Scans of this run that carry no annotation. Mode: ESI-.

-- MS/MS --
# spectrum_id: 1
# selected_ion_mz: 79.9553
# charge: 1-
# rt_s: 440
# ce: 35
60.9576=0.01
79.9557=1.00

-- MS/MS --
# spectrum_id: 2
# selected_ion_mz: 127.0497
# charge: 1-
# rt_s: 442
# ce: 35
58.9923=0.02
68.9941=0.02
85.0278=0.01
88.0387=1.00
88.0616=0.02

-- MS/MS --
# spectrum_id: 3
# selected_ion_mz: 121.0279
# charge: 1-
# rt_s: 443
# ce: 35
57.9919=0.01
59.0123=0.03
60.0156=0.04
93.0329=0.09
121.0278=1.00

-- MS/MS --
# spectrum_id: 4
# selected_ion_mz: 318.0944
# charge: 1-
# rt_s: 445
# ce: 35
60.9916=0.25
78.9574=0.48
96.9680=0.09
111.9552=0.01
122.9838=0.04
124.0063=0.01
124.9992=0.38
131.0440=0.01
151.0149=0.02
152.9943=0.24
167.0098=0.03
168.0422=0.01
170.9436=0.01
171.0048=1.00
181.0256=0.06
182.0573=0.12
197.0206=0.26
226.0476=0.10
242.0780=0.01
256.0945=0.03

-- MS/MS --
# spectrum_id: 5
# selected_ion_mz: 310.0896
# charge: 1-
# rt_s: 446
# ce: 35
79.9557=0.06
88.0388=0.08
123.9660=0.01
124.0057=1.00
124.0401=0.01
130.0604=0.02

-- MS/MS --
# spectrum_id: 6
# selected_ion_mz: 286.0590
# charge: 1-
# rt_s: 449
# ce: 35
79.9556=0.07
80.9635=0.08
124.0057=0.08
136.0057=0.03
165.9555=0.01
166.0163=1.00
166.0396=0.01
166.0688=0.01

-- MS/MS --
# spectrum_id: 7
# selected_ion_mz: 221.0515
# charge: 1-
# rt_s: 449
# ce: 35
64.9100=0.04
84.0439=0.25
89.0227=0.08
91.0487=0.23
92.0329=0.58
102.0546=0.11
117.0763=0.04
124.0057=0.15
128.0336=1.00
129.0369=0.06
130.0402=0.04
131.0439=0.14
133.0293=0.05
133.0959=0.12
137.0226=0.07
146.0447=0.21
154.8615=0.05
159.0648=0.05
177.0858=0.38
203.0655=0.10

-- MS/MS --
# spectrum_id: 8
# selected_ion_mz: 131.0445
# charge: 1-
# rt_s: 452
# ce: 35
59.0124=0.76
72.9916=0.62
80.9636=0.79
90.9699=0.42
115.0394=0.53
116.0228=1.00

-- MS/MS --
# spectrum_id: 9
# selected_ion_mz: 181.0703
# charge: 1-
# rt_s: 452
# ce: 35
52.0555=0.08
59.0123=0.74
60.0157=0.58
61.0190=0.40
71.0122=1.00
72.0156=0.34
72.9912=0.13
73.0191=0.78
74.0224=0.24
78.0045=0.09
78.9574=0.35
87.0345=0.09
89.0229=0.60
90.0263=0.21
91.0295=0.38
92.0324=0.13
94.0281=0.25
95.9602=0.12
96.9687=0.10
101.0228=0.16
102.0267=0.11
115.0293=0.10
124.0061=0.19
134.0000=0.09
138.0180=0.56
138.0289=0.21
145.0602=0.10
152.9519=0.15

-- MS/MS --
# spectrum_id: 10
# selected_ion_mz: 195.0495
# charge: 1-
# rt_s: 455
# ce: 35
57.0331=0.03
59.0123=0.10
71.0122=0.09
72.9916=0.07
75.0072=1.00
85.0279=0.07
87.0072=0.15
89.0227=0.08
99.0071=0.23
101.0229=0.02
111.0073=0.03
124.0053=0.02
129.0176=0.46
130.0207=0.01
141.0179=0.01
159.0283=0.19
177.0387=0.04
195.0495=0.68

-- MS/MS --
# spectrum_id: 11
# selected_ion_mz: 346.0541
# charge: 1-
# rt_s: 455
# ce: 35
78.9365=0.01
78.9574=1.00
96.9679=0.35
121.0278=0.01
134.0455=0.15
138.9785=0.03
150.9787=0.05
192.9890=0.02
211.0000=0.02
346.0541=0.03

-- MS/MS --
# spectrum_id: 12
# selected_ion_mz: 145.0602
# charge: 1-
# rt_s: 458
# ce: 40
86.0314=0.01
86.0505=0.01
87.0072=0.01
102.0544=0.09
103.0282=0.02
103.0577=1.00
103.0836=0.02
104.0611=0.20
129.0370=0.38
130.0403=0.20

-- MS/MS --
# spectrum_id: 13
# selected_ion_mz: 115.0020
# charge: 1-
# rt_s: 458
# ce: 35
58.0365=0.03
68.9942=0.06
71.0123=1.00
71.0486=0.06
72.0153=0.03
73.0385=0.02
86.0313=0.04
87.0345=0.08
97.0278=0.03
115.0021=0.11

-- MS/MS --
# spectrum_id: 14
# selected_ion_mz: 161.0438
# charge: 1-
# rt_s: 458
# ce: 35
50.9693=0.06
59.0123=0.07
66.0562=0.06
71.0123=0.24
73.0192=0.13
74.0227=0.11
75.0074=0.11
86.0313=0.10
87.0346=0.11
96.9648=0.21
97.0192=0.08
101.0222=0.09
101.0505=0.10
103.0020=0.47
114.0271=0.07
120.0441=0.08
124.0058=1.00
152.9698=0.07

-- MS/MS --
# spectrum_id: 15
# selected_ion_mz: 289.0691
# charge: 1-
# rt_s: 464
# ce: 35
79.9556=0.14
80.9636=0.20
81.9515=0.01
82.9592=0.02
124.0057=0.10
136.0058=0.04
137.0090=0.04
139.9916=0.01
165.9625=0.01
165.9877=0.01
166.0164=0.97
166.0785=0.01
167.0199=0.19
167.9684=0.01
168.0232=1.00
168.0859=0.01
169.0134=0.04
169.0267=0.02

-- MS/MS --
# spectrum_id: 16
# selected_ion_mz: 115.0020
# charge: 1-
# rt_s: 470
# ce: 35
59.0123=0.08
60.9916=0.41
62.9698=0.06
66.9525=0.06
71.0486=0.10
72.0076=0.18
72.0160=0.13
72.9682=0.14
73.0188=0.13
73.0279=1.00
74.0230=0.20
89.0417=0.10
99.0072=0.10

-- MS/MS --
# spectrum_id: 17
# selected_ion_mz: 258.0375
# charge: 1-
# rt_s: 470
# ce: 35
70.0225=0.02
78.9573=0.07
102.0543=0.27
110.9834=0.10
124.0057=0.03
128.0336=0.38
146.0442=1.00
170.0590=0.03

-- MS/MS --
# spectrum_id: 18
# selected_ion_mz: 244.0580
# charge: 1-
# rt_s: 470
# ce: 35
60.9916=0.59
78.9574=1.00
95.9601=0.27
96.9417=0.01
96.9680=0.66
122.9836=0.26
138.9785=0.03
152.0102=0.20

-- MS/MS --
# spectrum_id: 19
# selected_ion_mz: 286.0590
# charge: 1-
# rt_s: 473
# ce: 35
79.9556=0.06
80.9636=0.08
124.0057=0.05
136.0057=0.04
165.9933=0.01
166.0163=1.00
166.0461=0.01
166.0724=0.01

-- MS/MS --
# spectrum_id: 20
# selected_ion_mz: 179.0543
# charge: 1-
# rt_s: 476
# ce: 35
59.0122=0.21
71.0121=0.88
80.9631=0.19
87.0071=0.30
89.0228=0.25
90.0452=0.27
92.0490=0.78
135.0434=0.51
135.9897=0.13
136.0385=1.00
141.0239=0.14
161.7982=0.14

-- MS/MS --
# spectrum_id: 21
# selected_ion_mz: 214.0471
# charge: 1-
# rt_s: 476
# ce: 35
78.9574=0.61
139.9696=0.01
140.0101=1.00
140.0567=0.01
152.9942=0.24
170.0230=0.01
171.0048=0.02
214.0473=0.38

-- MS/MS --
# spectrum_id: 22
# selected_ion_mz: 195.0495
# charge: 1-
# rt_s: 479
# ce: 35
57.0330=0.02
59.0124=0.07
68.9966=0.01
71.0123=0.10
72.9915=0.07
75.0072=1.00
78.9574=0.01
83.0121=0.01
85.0279=0.07
87.0072=0.14
89.0229=0.10
99.0071=0.15
101.0225=0.03
107.0487=0.02
107.1234=0.01
111.0072=0.03
129.0176=0.48
141.0179=0.01
151.0390=0.01
159.0283=0.18
177.0391=0.07
195.0495=0.65

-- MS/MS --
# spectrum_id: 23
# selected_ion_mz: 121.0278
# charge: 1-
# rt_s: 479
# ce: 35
59.9019=0.01
82.9951=0.01
93.0331=0.08
108.0198=0.03
121.0279=1.00

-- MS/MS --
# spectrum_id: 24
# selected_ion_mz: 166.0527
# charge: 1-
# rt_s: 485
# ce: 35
68.9942=0.14
78.0336=0.01
78.9577=0.01
79.9357=0.01
79.9557=0.43
80.9635=0.05
95.9603=0.01
106.9794=0.01
122.0231=0.11
122.0315=0.02
123.0270=0.01
123.9664=0.01
124.0057=0.47
124.0418=0.01
125.0097=0.01
136.0062=0.01
149.0012=0.03
166.0526=1.00

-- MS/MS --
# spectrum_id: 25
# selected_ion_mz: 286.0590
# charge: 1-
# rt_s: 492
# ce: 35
69.0698=0.01
79.9556=0.07
80.9636=0.07
88.0388=0.18
104.0334=0.01
107.8852=0.01
114.0178=0.02
115.0021=0.06
124.0058=0.08
131.9893=0.02
132.0285=1.00
132.0722=0.02
136.0058=0.02
154.0111=0.02
165.9606=0.01
166.0164=0.70
167.0199=0.39
172.0088=0.03

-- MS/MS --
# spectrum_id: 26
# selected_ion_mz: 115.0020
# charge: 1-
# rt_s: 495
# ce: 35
59.0124=0.04
66.9436=0.03
68.9944=0.09
71.0123=1.00
71.0490=0.10
72.0158=0.10
74.0235=0.07
115.0026=0.10

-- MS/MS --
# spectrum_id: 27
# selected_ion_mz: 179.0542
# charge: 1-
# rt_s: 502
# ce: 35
54.0325=0.24
59.0123=0.49
71.0123=0.87
85.0277=0.29
87.0071=0.61
89.0226=0.54
90.0172=0.55
90.9220=0.37
135.0438=0.45
136.0386=1.00
179.0552=0.31

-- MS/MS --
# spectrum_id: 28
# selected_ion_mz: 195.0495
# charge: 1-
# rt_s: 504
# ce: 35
59.0121=0.09
71.0122=0.14
72.9915=0.13
75.0071=1.00
78.9575=0.16
85.0281=0.09
87.0072=0.12
89.0228=0.14
107.0485=0.21
119.9893=0.09
124.0058=0.20
129.0178=0.47
151.0378=0.09
152.0339=0.16
156.0168=0.10
177.0390=0.20
195.0494=0.81

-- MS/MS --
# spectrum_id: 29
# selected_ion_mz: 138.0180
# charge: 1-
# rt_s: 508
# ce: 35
74.9924=0.01
78.9574=1.00

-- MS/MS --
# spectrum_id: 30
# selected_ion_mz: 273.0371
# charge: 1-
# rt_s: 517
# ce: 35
62.9625=0.05
78.9574=0.45
82.9780=0.05
87.0070=0.19
96.9680=1.00
129.0189=0.06
136.9630=0.07
192.8572=0.06

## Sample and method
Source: Mus musculus
Mass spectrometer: Thermo Q Exactive Orbitrap
Study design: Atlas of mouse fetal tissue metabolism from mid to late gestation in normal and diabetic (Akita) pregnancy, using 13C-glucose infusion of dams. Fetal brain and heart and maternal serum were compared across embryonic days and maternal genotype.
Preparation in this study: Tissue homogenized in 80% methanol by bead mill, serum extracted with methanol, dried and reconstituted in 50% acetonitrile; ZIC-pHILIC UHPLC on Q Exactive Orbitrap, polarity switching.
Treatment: 13C-glucose infusion of dam for 3 hours
Material: fetal heart
Time: embryonic day 12
Health: diabetic pregnancy (hyperglycemic)
Genotype: Akita diabetic dam
Dataset: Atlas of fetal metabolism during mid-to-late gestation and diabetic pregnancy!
